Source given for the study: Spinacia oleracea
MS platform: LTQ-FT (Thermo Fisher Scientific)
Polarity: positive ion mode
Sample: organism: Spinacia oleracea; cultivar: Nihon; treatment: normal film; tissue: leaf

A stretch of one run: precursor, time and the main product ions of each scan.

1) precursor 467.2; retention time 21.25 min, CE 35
[149.1,58] [189.1,28] [207.2,100] [225.0,52] [272.3,22] [273.2,24] [307.2,13] [345.4,27] [378.2,20] [385.7,14] [408.2,18] [422.9,21] [436.2,16] [448.3,25].

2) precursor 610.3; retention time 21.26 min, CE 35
[195.2,16] [236.2,10] [365.2,17] [366.2,5] [368.2,11] [397.2,94] [398.2,24] [436.1,12] [437.2,4] [448.1,100] [449.3,26] [577.3,25] [578.4,8] [592.3,3].

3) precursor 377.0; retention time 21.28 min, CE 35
[308.0,92] [309.0,100] [345.2,2].

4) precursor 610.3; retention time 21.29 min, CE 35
[174.2,3] [195.1,18] [236.2,10] [365.2,13] [366.2,4] [368.2,11] [397.2,96] [398.3,26] [434.3,4] [436.2,12] [448.2,100] [449.2,22] [577.2,22] [578.2,8].

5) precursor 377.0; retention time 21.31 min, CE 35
[216.2,3] [308.0,91] [309.1,100] [345.1,4].

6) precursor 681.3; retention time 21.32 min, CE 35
[412.3,31] [512.9,38] [519.4,45] [619.4,63] [622.1,30] [623.2,27] [638.1,35] [641.4,29] [643.2,33] [653.2,100] [660.2,35] [662.7,73] [666.1,56] [666.8,56].

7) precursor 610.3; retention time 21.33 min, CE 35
[195.2,18] [236.2,8] [365.3,12] [366.2,5] [368.1,9] [397.2,87] [398.2,27] [436.0,11] [437.2,3] [448.2,100] [449.3,22] [577.2,23] [578.2,9] [592.3,3].

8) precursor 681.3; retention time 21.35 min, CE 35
[370.5,30] [494.6,36] [504.5,31] [519.4,49] [532.0,64] [534.3,33] [590.7,29] [619.5,38] [625.5,66] [629.2,38] [651.0,38] [665.8,78] [666.8,100] [678.4,33].

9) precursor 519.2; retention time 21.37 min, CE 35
[191.1,12] [215.3,17] [293.2,32] [307.2,12] [325.1,31] [343.2,100] [344.2,69] [351.6,18] [362.1,34] [460.2,23] [475.0,41] [483.1,29] [501.3,62] [502.0,16].

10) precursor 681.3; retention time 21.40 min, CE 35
[240.2,28] [337.2,25] [391.3,27] [504.8,33] [519.4,30] [595.3,21] [605.9,39] [607.0,24] [619.5,45] [620.6,81] [636.8,22] [662.2,33] [663.3,24] [667.1,100].

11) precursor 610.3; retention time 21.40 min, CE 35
[195.1,18] [236.2,9] [365.3,13] [366.2,4] [368.2,11] [397.2,100] [398.2,25] [434.1,3] [436.1,15] [448.1,97] [449.2,23] [577.2,23] [578.3,9] [592.2,3].

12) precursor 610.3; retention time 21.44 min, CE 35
[195.1,16] [224.1,3] [236.2,9] [365.2,15] [366.2,5] [368.1,11] [397.2,89] [398.3,22] [434.2,3] [436.2,13] [448.2,100] [449.2,19] [577.2,23] [578.3,8].

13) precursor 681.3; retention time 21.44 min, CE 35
[334.2,36] [379.2,33] [511.7,34] [576.0,34] [584.7,61] [610.7,57] [628.9,35] [636.2,96] [637.1,42] [652.5,56] [657.9,100] [663.3,32] [666.8,81] [669.0,77].

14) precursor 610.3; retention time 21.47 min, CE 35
[174.1,3] [195.1,20] [236.1,8] [365.2,14] [366.2,4] [368.1,11] [397.2,100] [398.2,26] [436.1,16] [448.2,100] [449.2,28] [577.3,24] [578.4,9] [592.2,3].

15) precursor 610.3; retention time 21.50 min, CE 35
[174.1,3] [195.1,15] [236.3,10] [365.2,15] [366.2,5] [368.2,12] [369.3,3] [397.2,94] [398.2,21] [436.1,13] [448.2,100] [449.3,22] [577.2,22] [578.3,7].

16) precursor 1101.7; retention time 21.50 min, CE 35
[339.2,7] [485.2,18] [486.2,10] [504.3,8] [607.3,12] [647.3,27] [665.2,100] [745.2,5] [891.4,7] [892.3,5] [970.5,5] [988.5,6] [1043.4,15] [1083.6,27].

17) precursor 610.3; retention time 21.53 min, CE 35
[195.2,19] [236.1,8] [365.2,16] [366.2,4] [368.2,11] [397.2,96] [398.2,24] [434.1,3] [436.2,13] [448.2,100] [449.3,23] [577.2,23] [578.2,8] [592.3,4].

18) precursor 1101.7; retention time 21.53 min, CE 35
[339.0,7] [485.3,17] [486.2,8] [504.2,8] [598.3,4] [607.3,10] [632.2,4] [647.2,27] [665.3,100] [745.3,4] [891.4,6] [892.3,6] [1043.4,20] [1083.5,22].

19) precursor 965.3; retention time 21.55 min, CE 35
[318.1,13] [331.1,13] [332.1,8] [333.1,100] [339.1,44] [375.1,18] [465.3,60] [772.8,14] [833.1,10] [907.1,23] [914.8,8] [916.1,11] [933.2,11] [946.3,21].

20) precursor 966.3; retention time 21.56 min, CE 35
[305.2,26] [334.1,41] [465.1,55] [468.1,33] [494.0,48] [583.8,39] [739.9,31] [786.5,23] [834.1,50] [852.5,53] [870.3,34] [890.0,33] [916.4,100] [933.0,26].

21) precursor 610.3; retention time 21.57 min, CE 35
[195.1,18] [224.1,3] [236.2,10] [365.2,13] [366.3,4] [368.1,12] [397.2,100] [398.2,25] [434.2,3] [436.2,11] [448.2,100] [449.2,25] [577.2,24] [578.2,9].

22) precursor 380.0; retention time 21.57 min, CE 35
[310.1,12] [311.2,44] [312.0,100].

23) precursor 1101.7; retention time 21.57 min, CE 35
[339.2,9] [485.2,19] [486.3,10] [504.3,6] [514.2,4] [607.3,10] [632.3,4] [647.2,35] [665.2,100] [891.4,5] [892.4,7] [970.4,4] [1043.4,17] [1083.4,22].

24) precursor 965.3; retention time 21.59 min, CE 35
[317.5,19] [318.2,15] [331.9,13] [333.1,100] [339.1,75] [345.1,15] [375.1,24] [394.5,12] [465.1,52] [609.3,15] [626.9,22] [798.1,12] [867.5,29] [919.9,13].

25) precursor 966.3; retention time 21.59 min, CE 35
[333.4,30] [339.2,34] [345.1,78] [466.5,89] [508.1,29] [667.3,35] [682.8,37] [815.6,46] [852.6,29] [912.0,55] [938.8,34] [941.2,42] [948.3,100] [950.4,45].

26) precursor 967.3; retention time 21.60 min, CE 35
[311.0,88] [339.9,19] [466.2,41] [534.4,58] [592.4,62] [621.9,26] [668.3,41] [740.3,38] [805.0,30] [881.5,45] [931.4,58] [937.4,100] [949.2,53].

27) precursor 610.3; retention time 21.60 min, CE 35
[195.1,17] [224.2,4] [236.3,9] [365.3,11] [366.2,4] [368.1,10] [397.2,97] [398.3,21] [436.1,12] [437.1,4] [448.2,100] [449.2,25] [577.2,22] [578.3,7].

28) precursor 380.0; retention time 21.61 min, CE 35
[310.2,10] [311.2,30] [312.0,100].

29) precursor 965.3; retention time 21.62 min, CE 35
[318.0,37] [331.1,19] [332.1,32] [333.0,98] [339.2,40] [345.2,17] [375.0,42] [465.1,100] [867.0,26] [874.1,37] [911.5,19] [913.7,33] [936.9,19] [946.2,24].

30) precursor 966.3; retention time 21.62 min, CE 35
[317.9,26] [334.1,78] [339.0,34] [376.2,29] [466.4,28] [559.3,32] [592.5,33] [611.6,38] [720.3,41] [736.4,50] [739.5,28] [772.5,23] [837.4,24] [947.8,100].

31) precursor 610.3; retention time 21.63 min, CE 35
[174.1,4] [195.1,16] [224.1,4] [236.1,8] [365.2,13] [366.2,5] [368.1,11] [397.2,94] [398.2,22] [436.1,13] [448.2,100] [449.2,22] [577.2,20] [578.2,7].

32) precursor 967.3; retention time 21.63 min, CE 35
[332.8,18] [345.0,32] [560.4,25] [569.4,76] [627.1,46] [654.2,25] [788.5,24] [804.1,32] [853.7,18] [865.2,100] [881.8,35] [905.5,73] [917.2,91] [949.0,32].

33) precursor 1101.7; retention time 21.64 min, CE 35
[339.3,7] [485.3,21] [486.3,6] [514.1,5] [536.3,4] [607.3,10] [632.1,4] [647.2,27] [665.3,100] [745.3,3] [891.5,5] [892.3,6] [1043.3,20] [1083.5,22].

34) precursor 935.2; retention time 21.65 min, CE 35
[309.1,17] [318.3,18] [333.2,100] [345.2,31] [375.2,24] [437.0,22] [465.1,45] [546.9,12] [641.3,50] [802.4,28] [823.3,23] [877.0,43] [902.5,18] [916.1,17].

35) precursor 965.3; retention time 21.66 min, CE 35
[318.0,69] [339.0,31] [465.1,100] [828.3,36] [871.7,32] [875.1,33] [898.3,38] [932.4,30] [934.7,48] [940.5,53] [944.9,36] [946.4,30] [947.3,60] [949.2,48].

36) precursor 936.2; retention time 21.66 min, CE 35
[309.2,20] [332.2,27] [333.2,25] [376.2,17] [465.1,100] [476.9,9] [627.9,20] [642.3,34] [674.3,10] [773.1,15] [841.3,14] [879.4,17] [888.1,18] [891.4,20].

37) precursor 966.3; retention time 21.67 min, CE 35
[310.4,50] [354.1,34] [463.2,90] [465.5,100] [628.2,60] [659.3,38] [851.4,34] [852.5,35] [879.8,73] [930.2,85] [934.4,43] [940.5,83] [947.8,98] [948.4,85].

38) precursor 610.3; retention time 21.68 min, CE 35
[174.1,4] [195.1,17] [224.2,4] [236.2,8] [365.2,12] [366.3,4] [368.2,12] [397.2,100] [398.2,23] [436.2,10] [448.2,95] [449.3,23] [577.2,20] [578.3,7].

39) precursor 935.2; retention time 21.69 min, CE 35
[309.1,86] [330.9,15] [333.1,38] [344.9,22] [375.1,44] [459.4,14] [465.0,100] [495.1,16] [554.2,11] [626.9,28] [802.7,22] [916.3,10] [917.0,26] [917.9,12].

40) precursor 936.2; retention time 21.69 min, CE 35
[291.1,3] [309.1,54] [317.1,9] [318.0,24] [333.0,100] [345.0,5] [375.1,19] [437.1,3] [441.0,7] [465.1,29] [495.1,8] [627.0,11] [641.1,3] [802.7,17].

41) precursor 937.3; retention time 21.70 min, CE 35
[331.4,16] [346.3,17] [466.4,18] [472.1,18] [612.0,22] [627.0,24] [628.6,29] [676.6,27] [743.3,29] [783.4,41] [791.6,25] [806.4,37] [867.4,25] [911.9,100].

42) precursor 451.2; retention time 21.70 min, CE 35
[147.1,31] [150.1,44] [201.3,35] [220.1,29] [237.5,27] [238.5,44] [281.3,47] [289.3,39] [301.2,28] [355.3,78] [358.2,57] [385.8,28] [408.0,45] [432.8,100].

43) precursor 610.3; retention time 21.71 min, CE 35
[195.1,17] [236.1,9] [348.2,3] [365.2,13] [366.3,5] [368.3,10] [397.2,90] [398.2,25] [434.1,3] [436.2,11] [448.2,100] [449.2,23] [577.2,23] [578.4,7].

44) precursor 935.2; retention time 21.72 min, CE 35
[303.4,15] [309.1,62] [317.8,20] [333.1,87] [345.0,10] [375.2,81] [465.2,100] [576.3,15] [641.1,17] [663.7,19] [692.2,31] [773.4,15] [802.8,43] [916.5,13].

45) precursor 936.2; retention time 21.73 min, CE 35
[291.2,7] [309.1,46] [317.0,5] [318.1,23] [331.1,6] [333.0,100] [344.9,4] [375.2,37] [441.0,6] [465.1,48] [470.8,4] [495.1,14] [626.9,12] [802.4,9].

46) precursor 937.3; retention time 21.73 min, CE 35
[291.0,46] [310.1,34] [353.4,31] [375.3,24] [376.2,31] [464.8,39] [627.4,42] [745.3,56] [767.7,27] [805.4,80] [815.8,75] [843.5,48] [904.0,34] [908.1,100].

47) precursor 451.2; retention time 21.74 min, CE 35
[201.3,49] [251.4,40] [270.1,29] [281.2,26] [286.2,33] [290.2,64] [315.4,45] [362.3,22] [386.0,43] [395.9,31] [415.1,54] [419.0,27] [433.1,60] [434.9,100].

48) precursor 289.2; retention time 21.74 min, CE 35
[235.0,6] [244.1,2] [253.1,100] [271.0,35].

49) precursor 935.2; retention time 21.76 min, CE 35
[291.2,24] [309.0,28] [333.2,57] [345.1,26] [375.2,69] [465.1,100] [760.1,24] [774.1,20] [780.2,37] [790.2,20] [795.4,24] [802.6,24] [917.4,29] [919.5,79].

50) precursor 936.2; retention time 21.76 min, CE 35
[317.3,26] [333.0,83] [345.0,52] [376.3,100] [454.3,24] [465.7,82] [514.4,36] [585.4,24] [604.0,25] [627.1,57] [803.9,52] [817.3,22] [832.0,43] [918.7,37].

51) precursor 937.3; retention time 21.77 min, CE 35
[328.3,23] [333.3,22] [374.2,25] [375.3,22] [582.4,58] [590.2,26] [741.3,28] [772.4,78] [793.6,24] [796.3,41] [799.6,28] [865.6,26] [915.6,100] [919.5,58].

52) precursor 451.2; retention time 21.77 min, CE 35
[201.3,44] [226.1,95] [302.3,30] [319.1,30] [348.9,42] [361.2,42] [373.3,81] [387.4,56] [393.1,40] [394.2,77] [432.2,27] [433.1,100] [436.1,50] [442.4,75].

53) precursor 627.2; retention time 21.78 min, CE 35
[333.1,11] [383.1,6] [395.4,6] [396.3,15] [413.2,16] [414.3,36] [451.2,7] [478.4,6] [544.7,6] [581.4,9] [593.3,7] [608.2,100] [609.2,31] [610.3,6].

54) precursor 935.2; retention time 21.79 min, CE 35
[290.8,17] [309.2,26] [318.3,18] [333.2,85] [375.2,59] [465.0,100] [479.2,35] [516.3,34] [591.5,38] [627.5,80] [652.0,18] [689.5,32] [802.8,40] [863.1,53].

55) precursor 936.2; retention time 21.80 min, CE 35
[309.1,36] [376.2,17] [382.3,21] [387.3,19] [406.4,18] [465.0,31] [670.4,19] [694.8,37] [755.5,23] [784.2,14] [840.4,18] [896.3,100] [916.3,42] [918.4,56].

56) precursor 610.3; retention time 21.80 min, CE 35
[174.1,4] [195.1,18] [236.1,9] [365.2,13] [366.2,5] [368.1,12] [397.2,97] [398.2,23] [436.2,12] [448.1,100] [449.2,24] [577.2,23] [578.2,8] [591.3,3].

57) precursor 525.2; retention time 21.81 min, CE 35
[347.9,85] [349.0,96] [396.2,19] [404.3,33] [410.4,29] [424.0,36] [426.1,61] [443.7,34] [481.1,31] [489.3,29] [498.2,24] [505.4,30] [506.3,39] [507.0,100].

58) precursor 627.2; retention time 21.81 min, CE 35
[333.2,26] [381.3,6] [382.0,6] [396.1,8] [413.2,21] [414.3,40] [415.1,6] [450.2,19] [478.3,10] [581.2,7] [594.2,22] [608.2,100] [609.3,38] [610.4,8].

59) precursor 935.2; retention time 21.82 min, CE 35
[273.1,35] [332.9,36] [371.5,37] [375.2,31] [465.3,50] [546.1,62] [687.1,48] [754.7,64] [758.4,58] [767.4,30] [833.8,100] [838.5,35] [868.2,35] [916.2,74].

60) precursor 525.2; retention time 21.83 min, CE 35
[208.2,9] [265.0,12] [349.1,100] [378.1,23] [403.4,8] [421.3,13] [426.7,8] [436.2,13] [443.7,14] [463.5,8] [481.2,13] [497.3,7] [507.2,18] [517.0,8].

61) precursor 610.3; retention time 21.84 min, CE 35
[174.2,3] [195.2,17] [236.2,10] [365.2,14] [366.3,6] [368.2,11] [397.2,95] [398.3,25] [434.2,3] [436.1,12] [448.2,100] [449.2,22] [577.2,23] [578.2,8].

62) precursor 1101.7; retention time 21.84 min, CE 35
[339.2,4] [391.3,4] [485.3,15] [486.2,8] [598.5,3] [607.4,11] [647.2,30] [665.2,100] [745.3,3] [891.3,5] [892.2,5] [970.3,5] [1043.3,16] [1083.5,19].

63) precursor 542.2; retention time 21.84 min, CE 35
[230.9,80] [248.8,59] [269.3,19] [285.1,21] [295.1,57] [303.0,23] [313.0,37] [330.4,14] [331.0,32] [388.0,14] [389.0,100] [406.2,32] [407.0,94] [424.7,87].

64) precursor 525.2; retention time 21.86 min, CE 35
[263.1,9] [323.3,9] [344.1,36] [349.1,100] [381.5,12] [415.4,8] [435.3,14] [437.0,13] [443.6,12] [444.2,15] [447.4,5] [464.5,11] [494.6,16] [507.3,35].

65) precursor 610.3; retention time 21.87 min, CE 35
[195.1,19] [236.2,10] [365.3,15] [366.3,5] [368.1,11] [397.2,98] [398.2,29] [434.1,3] [436.1,13] [448.2,100] [449.2,25] [577.2,25] [578.2,10] [592.3,4].

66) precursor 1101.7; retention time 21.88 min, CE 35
[339.3,8] [372.2,3] [485.3,22] [486.3,6] [504.2,4] [514.4,4] [607.2,13] [632.4,5] [647.2,28] [665.2,100] [891.3,5] [892.2,5] [1043.5,14] [1083.5,25].

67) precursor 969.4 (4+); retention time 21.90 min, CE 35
[913.6,56] [932.3,86] [936.8,76] [948.6,38] [951.2,65] [953.4,100] [1167.7,42] [1175.6,43] [1221.8,39] [1229.6,35] [1231.2,55] [1237.2,76] [1243.1,69] [1254.2,96].

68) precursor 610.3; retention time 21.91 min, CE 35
[174.1,4] [195.1,18] [236.3,9] [365.2,13] [366.2,5] [368.2,12] [397.2,100] [398.2,22] [436.1,11] [448.2,97] [449.2,23] [577.2,22] [578.2,9] [592.2,4].

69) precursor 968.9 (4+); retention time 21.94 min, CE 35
[904.5,47] [908.5,62] [919.5,42] [936.1,53] [947.1,40] [953.1,38] [953.7,41] [1169.7,58] [1221.5,45] [1236.8,58] [1242.7,74] [1243.5,38] [1248.1,100] [1253.5,49].

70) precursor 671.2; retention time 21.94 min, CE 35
[332.2,6] [347.1,100] [508.9,5].

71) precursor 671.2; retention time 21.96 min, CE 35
[332.1,6] [347.1,100] [508.8,5].

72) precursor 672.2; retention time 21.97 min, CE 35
[332.1,5] [347.1,100] [348.2,30] [491.0,2] [509.0,7].

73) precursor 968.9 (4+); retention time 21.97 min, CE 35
[908.1,51] [941.8,52] [949.0,91] [950.6,62] [1169.1,53] [1172.8,53] [1191.1,46] [1204.9,45] [1237.1,72] [1241.9,50] [1243.2,100] [1244.0,54] [1247.9,94] [1248.5,73].

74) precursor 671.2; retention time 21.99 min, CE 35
[332.2,6] [347.1,100] [509.0,4].

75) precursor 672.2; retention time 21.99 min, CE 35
[332.1,5] [347.1,100] [509.0,6].

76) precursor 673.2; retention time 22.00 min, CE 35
[332.1,12] [333.0,7] [334.1,4] [347.1,100] [348.1,89] [349.2,95] [389.2,3] [390.2,2] [492.3,2] [493.3,3] [496.0,3] [497.1,7] [510.9,15] [613.2,2].

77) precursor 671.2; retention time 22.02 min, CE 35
[332.0,7] [347.1,100] [508.9,4].

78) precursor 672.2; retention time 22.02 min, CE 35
[332.2,4] [347.1,100] [508.9,4].

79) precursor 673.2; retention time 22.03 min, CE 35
[332.1,6] [333.1,6] [334.0,5] [347.0,80] [348.1,78] [349.2,100] [389.3,4] [493.3,6] [496.1,4] [497.2,6] [509.1,8] [510.8,12] [622.3,4] [652.9,4].

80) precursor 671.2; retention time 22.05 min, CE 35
[332.0,7] [347.1,100] [508.9,5].

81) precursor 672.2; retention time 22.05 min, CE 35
[332.2,6] [333.2,4] [347.1,100] [348.1,81] [491.2,2] [495.2,9] [496.3,3] [508.8,7] [509.8,5].

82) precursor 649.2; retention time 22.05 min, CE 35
[413.1,100] [459.0,70] [512.4,71] [619.3,58].

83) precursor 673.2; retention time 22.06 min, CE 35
[332.2,10] [333.1,5] [334.1,5] [347.1,87] [348.2,93] [349.1,100] [390.2,3] [391.2,4] [493.2,5] [495.3,5] [496.3,7] [497.3,8] [510.3,4] [511.2,3].

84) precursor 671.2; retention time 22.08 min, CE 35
[332.2,6] [347.1,100] [495.1,3] [509.0,4].

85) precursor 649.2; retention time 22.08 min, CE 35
[307.2,19] [315.3,54] [450.4,100] [466.5,18] [500.2,37] [506.5,38] [518.0,23] [556.2,32] [589.2,23] [603.5,34] [609.4,52] [621.7,18].

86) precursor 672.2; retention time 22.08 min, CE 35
[332.1,8] [333.1,6] [347.1,98] [348.1,100] [451.3,6] [492.2,3] [495.2,40] [496.2,29] [509.0,3] [510.1,5].

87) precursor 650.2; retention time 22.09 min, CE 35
[221.4,34] [259.2,32] [307.4,60] [355.1,41] [412.5,33] [420.4,30] [437.2,69] [475.6,39] [487.7,100] [502.0,39] [509.4,50] [575.0,34] [614.2,30] [632.3,51].

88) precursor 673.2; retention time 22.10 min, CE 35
[332.1,8] [333.1,5] [334.1,5] [347.1,77] [348.1,67] [349.1,100] [493.1,6] [495.2,15] [496.2,18] [497.2,26] [511.1,9] [607.7,4] [617.4,7] [655.2,4].

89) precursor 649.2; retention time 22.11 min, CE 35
[327.2,36] [472.4,100] [568.4,48] [631.3,69] [633.4,31].

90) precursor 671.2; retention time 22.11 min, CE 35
[332.2,6] [347.1,100] [451.2,2] [495.2,13] [508.9,5].

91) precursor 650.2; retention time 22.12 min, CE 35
[250.0,13] [266.2,52] [273.2,43] [284.7,36] [289.6,24] [341.7,16] [474.2,64] [503.2,23] [537.3,18] [587.0,32] [623.1,29] [632.1,100] [633.1,24] [633.9,66].
